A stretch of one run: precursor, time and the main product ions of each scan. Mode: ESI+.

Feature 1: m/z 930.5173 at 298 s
m/z | Int.
---: | ---:
358.1600 | 100
359.1631 | 21
518.3270 | 12
471.2567 | 10
341.1331 | 9
147.0492 | 8
453.1523 | 7
415.2061 | 7
472.2451 | 7
438.1928 | 6
437.1848 | 6
263.0909 | 6
212.0807 | 6
321.1680 | 6

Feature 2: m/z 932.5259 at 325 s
m/z | Int.
---: | ---:
518.3171 | 100
519.3162 | 26
459.2440 | 21
339.2747 | 19
104.0727 | 15
496.3399 | 14
454.2867 | 13
497.3441 | 11
476.2606 | 10
313.2634 | 8
480.3054 | 8
477.2795 | 7
516.9966 | 6
635.9426 | 6

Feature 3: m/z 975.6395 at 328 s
m/z | Int.
---: | ---:
496.3336 | 100
497.3350 | 35
518.3152 | 10
478.3190 | 9
104.0732 | 6
184.0508 | 6
519.3181 | 6
498.3414 | 5
522.3525 | 3
454.2776 | 2
288.7194 | 2
914.4649 | 2

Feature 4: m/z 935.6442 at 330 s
m/z | Int.
---: | ---:
496.3331 | 100
497.3345 | 38
480.3022 | 21
184.0489 | 19
518.3151 | 17
544.3338 | 13
502.2809 | 12
104.0731 | 10
478.3268 | 10
459.2375 | 9
454.2879 | 9
498.3369 | 8
519.3280 | 7
455.2964 | 5

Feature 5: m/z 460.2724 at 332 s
m/z | Int.
---: | ---:
417.2281 | 100
176.9677 | 50
418.2332 | 23
194.9806 | 17
120.9332 | 15
337.2616 | 12
399.2153 | 11
460.2657 | 10
451.1975 | 8
419.2462 | 8
139.9893 | 7
308.3059 | 7
228.9600 | 6
338.2585 | 6

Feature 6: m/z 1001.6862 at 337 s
m/z | Int.
---: | ---:
522.3503 | 100
482.3543 | 20
104.0747 | 16
523.3503 | 15
544.3347 | 13
480.3354 | 13
518.3205 | 11
483.3547 | 9
504.3442 | 8
502.3233 | 7
481.3411 | 6
485.2560 | 6
1001.6873 | 6
436.3234 | 5

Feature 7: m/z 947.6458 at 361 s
m/z | Int.
---: | ---:
482.3169 | 100
466.3219 | 48
464.3079 | 29
483.3243 | 25
341.2948 | 25
467.3274 | 18
468.3326 | 11
488.3006 | 8
342.2987 | 7
489.3074 | 7
484.3184 | 5
465.3146 | 4
343.3005 | 4
421.2568 | 4

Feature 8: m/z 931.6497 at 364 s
m/z | Int.
---: | ---:
466.3202 | 100
467.3255 | 26
468.3322 | 13
294.3008 | 11
270.2979 | 8
312.3186 | 6
448.3106 | 6
339.2762 | 5
423.2789 | 5
271.2976 | 4
295.3114 | 4
466.2179 | 4
756.5507 | 4
392.2796 | 4

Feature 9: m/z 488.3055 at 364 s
m/z | Int.
---: | ---:
445.2614 | 100
176.9687 | 91
320.3163 | 66
488.3045 | 32
338.3316 | 28
365.2967 | 25
194.9773 | 22
120.9357 | 21
446.2660 | 20
447.2792 | 17
234.1228 | 13
244.2442 | 12
294.2928 | 12
427.2444 | 12

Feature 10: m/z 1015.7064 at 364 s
m/z | Int.
---: | ---:
550.3810 | 100
524.3647 | 48
546.3473 | 31
551.3885 | 26
547.3422 | 16
525.3705 | 16
492.3402 | 12
184.0486 | 12
104.0722 | 12
488.3034 | 11
548.2872 | 11
466.3155 | 10
533.3677 | 7
183.1391 | 7

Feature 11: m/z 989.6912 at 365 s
m/z | Int.
---: | ---:
524.3649 | 100
525.3712 | 33
466.3217 | 21
526.3815 | 18
508.3758 | 13
572.3643 | 9
525.4210 | 9
532.3737 | 9
506.3565 | 9
510.3890 | 8
493.3342 | 8
547.3459 | 8
550.3741 | 7
184.0512 | 7

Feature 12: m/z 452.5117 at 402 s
m/z | Int.
---: | ---:
452.5115 | 100
256.2509 | 16
144.0484 | 9
113.0286 | 8
124.9683 | 8
229.1306 | 8
88.0395 | 8
159.0885 | 8
125.0505 | 8
190.9154 | 8
228.2124 | 8
321.2966 | 8
85.0626 | 8
434.3242 | 8

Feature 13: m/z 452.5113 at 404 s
m/z | Int.
---: | ---:
452.5119 | 100
188.0143 | 7
136.0395 | 7
228.2133 | 7
256.2896 | 7
65.0505 | 7
270.2660 | 7
66.0538 | 6
118.9800 | 6
179.1549 | 6
147.0879 | 6
450.4018 | 6
226.2447 | 6
234.0136 | 6

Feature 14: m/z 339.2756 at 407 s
m/z | Int.
---: | ---:
296.1367 | 100
309.2775 | 85
147.0397 | 62
255.2722 | 55
319.1478 | 54
164.8501 | 54
221.9116 | 51
133.0757 | 50
169.0504 | 50
297.1376 | 48
147.0879 | 46
190.0730 | 42
214.0714 | 40
283.3034 | 40

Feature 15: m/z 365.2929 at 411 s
m/z | Int.
---: | ---:
163.0781 | 100
285.2776 | 99
148.9972 | 96
323.0985 | 93
309.1234 | 83
319.0944 | 81
149.1131 | 79
243.1272 | 77
348.3556 | 69
198.2003 | 67
119.0515 | 64
149.9958 | 64
185.7910 | 63
321.1289 | 63

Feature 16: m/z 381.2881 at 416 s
m/z | Int.
---: | ---:
109.0657 | 100
296.2473 | 98
157.0737 | 88
164.0903 | 88
158.1620 | 79
212.0284 | 75
286.2995 | 72
123.0176 | 71
242.2695 | 70
352.2068 | 69
379.3299 | 66
137.1038 | 65
256.2388 | 64
366.2264 | 63

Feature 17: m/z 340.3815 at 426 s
m/z | Int.
---: | ---:
340.3823 | 100
195.0527 | 15
266.1212 | 14
100.0461 | 14
93.0384 | 13
184.0768 | 13
124.9726 | 12
108.0178 | 12
184.0525 | 12
268.8297 | 11
297.1134 | 11
280.2863 | 11
137.0711 | 10
237.2300 | 10

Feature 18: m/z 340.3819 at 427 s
m/z | Int.
---: | ---:
340.3808 | 100
256.1336 | 22
338.3284 | 20
121.9304 | 18
184.0498 | 17
97.1043 | 16
201.1783 | 16
298.3072 | 15
81.0303 | 13
228.1205 | 12
283.2428 | 12
217.0691 | 12
95.0363 | 11
296.1345 | 11

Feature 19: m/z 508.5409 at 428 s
m/z | Int.
---: | ---:
508.5404 | 100
256.2447 | 12
284.2791 | 4
257.2524 | 3
256.2838 | 2
262.2367 | 2
254.2678 | 2
285.2825 | 2
88.0416 | 2
466.7338 | 2
442.9133 | 2
377.2303 | 2
198.1975 | 2
102.0552 | 2

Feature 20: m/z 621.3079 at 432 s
m/z | Int.
---: | ---:
509.1792 | 100
223.0319 | 73
279.1002 | 63
453.1128 | 40
510.1803 | 30
454.1241 | 25
565.2377 | 23
433.1461 | 20
271.1930 | 18
215.1257 | 17
336.1667 | 16
619.4188 | 16
231.1515 | 15
335.1678 | 14

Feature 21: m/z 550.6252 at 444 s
m/z | Int.
---: | ---:
550.6223 | 100
508.5396 | 19
107.0119 | 12
270.2611 | 10
509.5480 | 9
548.5964 | 8
258.9802 | 8
177.0696 | 8
363.1556 | 7
307.0880 | 7
150.9840 | 7
221.0982 | 7
422.1931 | 7
412.3739 | 7

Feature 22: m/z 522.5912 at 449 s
m/z | Int.
---: | ---:
522.5912 | 100
85.0639 | 9
350.3649 | 8
368.3908 | 7
270.3021 | 6
351.3713 | 5
208.2613 | 5
268.2921 | 5
95.0537 | 4
142.0010 | 4
152.0115 | 4
265.2592 | 4
284.2778 | 4
321.9024 | 4

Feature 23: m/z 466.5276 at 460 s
m/z | Int.
---: | ---:
466.5277 | 100
341.2935 | 11
464.5216 | 10
367.8023 | 9
215.1282 | 9
270.3047 | 9
171.0959 | 8
203.0039 | 7
180.9928 | 7
91.9481 | 7
168.9958 | 7
214.1931 | 7
226.1755 | 7
285.0757 | 7

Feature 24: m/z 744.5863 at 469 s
m/z | Int.
---: | ---:
184.0492 | 100
605.5449 | 13
185.0524 | 11
110.0902 | 10
110.0413 | 9
339.2746 | 9
94.0096 | 8
187.1620 | 8
349.0571 | 8
350.1945 | 8
625.3583 | 8
176.0018 | 8
211.1201 | 8
203.0777 | 8

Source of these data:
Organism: Homo sapiens
Instrument: maXis
Study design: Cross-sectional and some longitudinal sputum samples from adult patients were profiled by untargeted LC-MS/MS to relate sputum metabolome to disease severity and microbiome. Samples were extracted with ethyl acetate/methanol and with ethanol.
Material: sputum
Method: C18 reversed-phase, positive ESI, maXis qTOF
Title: Cross Sectional CF Sputum Samples
Keywords: cystic fibrosis, sputum
